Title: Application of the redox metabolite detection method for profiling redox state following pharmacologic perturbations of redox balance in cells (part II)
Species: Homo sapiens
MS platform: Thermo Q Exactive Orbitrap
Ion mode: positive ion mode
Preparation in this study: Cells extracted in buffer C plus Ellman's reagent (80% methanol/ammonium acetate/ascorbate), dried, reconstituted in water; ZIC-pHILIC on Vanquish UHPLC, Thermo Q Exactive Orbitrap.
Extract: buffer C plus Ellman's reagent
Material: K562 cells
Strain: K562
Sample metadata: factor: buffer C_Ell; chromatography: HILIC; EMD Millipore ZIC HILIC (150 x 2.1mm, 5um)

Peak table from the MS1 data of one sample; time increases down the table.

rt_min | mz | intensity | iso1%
2.61 | 568.991 | 1.5e5 | -
2.61 | 620.434 | 1.2e5 | -
2.61 | 76.039 | 1.1e5 | -
2.61 | 234.156 | 7.0e4 | -
2.64 | 433.330 | 1.8e5 | -
2.64 | 229.154 | 1.7e5 | -
2.64 | 212.212 | 1.5e5 | -
2.68 | 89.060 | 7.7e5 | -
2.68 | 170.045 | 4.5e5 | -
2.72 | 130.086 | 8.8e5 | -
2.72 | 136.061 | 5.9e5 | -
2.72 | 304.299 | 4.3e5 | -
2.75 | 74.098 | 5.9e5 | -
2.75 | 249.205 | 3.8e5 | -
2.79 | 73.048 | 1.0e6 | -
2.79 | 72.043 | 6.4e5 | -
2.79 | 130.021 | 4.6e5 | -
2.82 | 103.074 | 7.8e5 | -
2.82 | 152.043 | 6.5e5 | -
2.82 | 174.804 | 4.7e5 | -
2.82 | 72.043 | 3.2e5 | -
2.86 | 130.068 | 7.2e5 | -
2.86 | 113.107 | 6.9e5 | -
2.86 | 86.071 | 5.8e5 | -
2.86 | 175.139 | 4.7e5 | -
2.86 | 130.100 | 4.2e5 | -
2.86 | 806.568 | 3.9e5 | -
2.86 | 102.066 | 3.8e5 | -
2.86 | 130.069 | 3.7e5 | -
2.90 | 175.147 | 5.7e5 | -
2.90 | 811.602 | 3.8e5 | -
2.90 | 724.525 | 2.7e5 | -
2.93 | 116.107 | 2.8e5 | -
2.93 | 785.651 | 2.0e5 | -
2.93 | 792.587 | 1.9e5 | -
2.97 | 102.055 | 7.1e5 | -
2.97 | 195.122 | 5.3e5 | -
2.97 | 83.060 | 4.9e5 | -
2.97 | 234.077 | 4.8e5 | -
2.97 | 249.184 | 4.7e5 | -
2.97 | 81.017 | 4.1e5 | -
2.97 | 356.279 | 3.1e5 | -
2.97 | 780.550 | 2.6e5 | -
2.97 | 842.660 | 2.0e5 | -
2.97 | 773.586 | 2.0e5 | -
3.00 | 155.081 | 7.4e5 | -
3.00 | 268.960 | 4.9e5 | -
3.00 | 180.065 | 4.8e5 | -
3.00 | 425.137 | 4.6e5 | -
3.00 | 174.055 | 4.4e5 | -
3.00 | 785.587 | 3.0e5 | -
3.00 | 167.154 | 2.6e5 | -
3.00 | 705.583 | 2.6e5 | -
3.00 | 770.604 | 2.5e5 | -
3.00 | 798.538 | 2.3e5 | -
3.00 | 754.533 | 2.1e5 | -
3.00 | 775.601 | 2.1e5 | -
3.00 | 272.185 | 1.6e5 | -
3.00 | 742.572 | 1.5e5 | -
3.00 | 127.050 | 1.4e5 | -
3.00 | 716.522 | 1.3e5 | -
3.00 | 748.577 | 1.0e5 | -
3.00 | 717.559 | 9.0e4 | -
3.04 | 129.075 | 6.9e5 | -
3.04 | 190.050 | 4.5e5 | -
3.04 | 124.052 | 3.8e5 | -
3.04 | 436.341 | 3.0e5 | -
3.04 | 304.299 | 2.7e5 | -
3.04 | 704.523 | 2.4e5 | -
3.04 | 787.664 | 2.1e5 | -
3.04 | 184.073 | 2.0e5 | -
3.04 | 129.138 | 1.7e5 | -
3.04 | 769.590 | 1.6e5 | -
3.04 | 141.138 | 1.6e5 | -
3.04 | 837.618 | 1.6e5 | 74
3.04 | 215.139 | 1.6e5 | -
3.04 | 560.470 | 1.5e5 | -
3.04 | 756.551 | 1.4e5 | -
3.04 | 766.570 | 1.4e5 | -
3.04 | 610.183 | 1.4e5 | -
3.04 | 576.410 | 1.4e5 | -
3.04 | 760.654 | 1.3e5 | -
3.04 | 100.112 | 1.1e5 | -
3.04 | 284.934 | 9.5e4 | -
3.04 | 82.955 | 7.0e4 | -
3.04 | 84.732 | 6.5e4 | -
3.07 | 263.095 | 6.5e5 | -
3.07 | 185.165 | 2.8e5 | -
3.07 | 391.283 | 2.2e5 | -
3.07 | 716.557 | 2.1e5 | -
3.07 | 244.263 | 1.9e5 | -
3.07 | 731.604 | 1.8e5 | -
3.07 | 619.162 | 1.2e5 | -
3.07 | 795.606 | 1.1e5 | -
3.07 | 771.606 | 1.0e5 | -
3.07 | 149.013 | 9.2e4 | -
3.07 | 731.540 | 9.0e4 | -
3.07 | 186.196 | 8.6e4 | -
3.07 | 87.511 | 8.1e4 | -
3.07 | 89.060 | 7.5e4 | -
3.07 | 128.953 | 7.4e4 | -
3.07 | 679.509 | 7.1e4 | -
3.11 | 184.181 | 2.6e5 | -
3.11 | 721.591 | 2.3e5 | -
3.11 | 330.165 | 1.8e5 | -
3.11 | 103.955 | 1.6e5 | -
3.11 | 786.657 | 1.2e5 | -
3.11 | 247.107 | 1.2e5 | -
3.11 | 764.600 | 1.2e5 | -
3.11 | 333.334 | 1.2e5 | -
3.11 | 840.644 | 1.1e5 | -
3.11 | 107.070 | 1.0e5 | -
3.11 | 292.165 | 9.5e4 | -
3.11 | 748.525 | 7.8e4 | -
3.11 | 776.607 | 7.4e4 | -
3.15 | 146.980 | 8.8e5 | -
3.15 | 399.026 | 3.3e5 | -
3.15 | 104.082 | 3.2e5 | -
3.15 | 252.109 | 2.8e5 | -
3.15 | 170.092 | 2.7e5 | -
3.15 | 156.065 | 2.6e5 | -
3.15 | 179.103 | 2.4e5 | -
3.15 | 692.556 | 2.3e5 | 48
3.15 | 161.103 | 2.2e5 | -
3.15 | 154.044 | 2.0e5 | -
3.15 | 163.133 | 1.8e5 | -
3.15 | 775.637 | 1.7e5 | -
3.15 | 286.162 | 1.6e5 | -
3.15 | 760.638 | 1.5e5 | -
3.15 | 690.540 | 1.3e5 | -
3.15 | 412.153 | 1.3e5 | -
3.15 | 182.165 | 1.3e5 | -
3.15 | 233.914 | 1.3e5 | -
3.15 | 250.093 | 1.2e5 | -
3.15 | 159.117 | 1.2e5 | -
3.15 | 800.614 | 1.2e5 | -
3.15 | 186.009 | 1.1e5 | -
3.15 | 235.913 | 1.1e5 | -
3.15 | 253.128 | 1.1e5 | -
3.15 | 121.966 | 1.0e5 | -
3.15 | 183.149 | 1.0e5 | -
3.15 | 105.954 | 9.3e4 | -
3.15 | 476.394 | 7.9e4 | -
3.15 | 172.152 | 7.4e4 | -
3.15 | 212.143 | 7.0e4 | -
3.15 | 234.185 | 6.7e4 | -
3.18 | 339.263 | 8.1e5 | -
3.18 | 773.622 | 2.7e5 | -
3.18 | 816.642 | 2.4e5 | -
3.18 | 377.044 | 2.3e5 | -
3.18 | 194.084 | 2.1e5 | -
3.18 | 141.066 | 1.8e5 | -
3.18 | 285.200 | 1.8e5 | -
3.18 | 843.663 | 1.5e5 | -
3.18 | 128.070 | 1.4e5 | -
3.18 | 144.138 | 1.4e5 | -
3.18 | 144.065 | 1.2e5 | -
3.18 | 749.618 | 1.1e5 | -
3.18 | 393.018 | 1.0e5 | -
3.18 | 796.617 | 1.0e5 | -
3.18 | 172.169 | 9.3e4 | -
3.18 | 235.169 | 8.4e4 | -
3.18 | 415.211 | 7.7e4 | -
3.18 | 173.201 | 7.5e4 | -
3.18 | 722.595 | 7.1e4 | -
3.18 | 793.590 | 6.8e4 | -
3.18 | 482.405 | 6.8e4 | -
3.18 | 693.991 | 6.5e4 | -
3.18 | 82.955 | 6.4e4 | -
3.22 | 269.138 | 3.5e5 | -
3.22 | 448.362 | 2.6e5 | -
3.22 | 272.112 | 1.9e5 | -
3.22 | 400.120 | 1.9e5 | -
3.22 | 126.066 | 1.3e5 | -
3.22 | 74.094 | 1.3e5 | -
3.22 | 620.435 | 1.1e5 | -
3.22 | 471.104 | 1.1e5 | -
3.22 | 177.113 | 1.1e5 | -
3.22 | 836.958 | 7.8e4 | -
3.22 | 252.997 | 7.5e4 | -
3.22 | 154.086 | 7.1e4 | -
3.22 | 211.200 | 7.0e4 | -
3.22 | 266.138 | 6.8e4 | -
3.22 | 265.179 | 6.6e4 | -
3.25 | 290.123 | 5.1e5 | 10
3.25 | 113.071 | 2.5e5 | -
3.25 | 244.154 | 2.1e5 | -
3.25 | 239.175 | 1.5e5 | -
3.25 | 383.399 | 1.1e5 | -
3.25 | 728.556 | 9.3e4 | -
3.25 | 289.248 | 7.4e4 | -
3.25 | 279.133 | 7.1e4 | -
3.25 | 161.092 | 7.0e4 | -
3.29 | 482.905 | 4.7e5 | 18
3.29 | 431.383 | 2.6e5 | -
3.29 | 504.887 | 1.8e5 | -
3.29 | 139.050 | 9.7e4 | -
3.29 | 387.104 | 7.6e4 | -
3.29 | 238.227 | 6.8e4 | -
3.33 | 234.133 | 4.5e5 | -
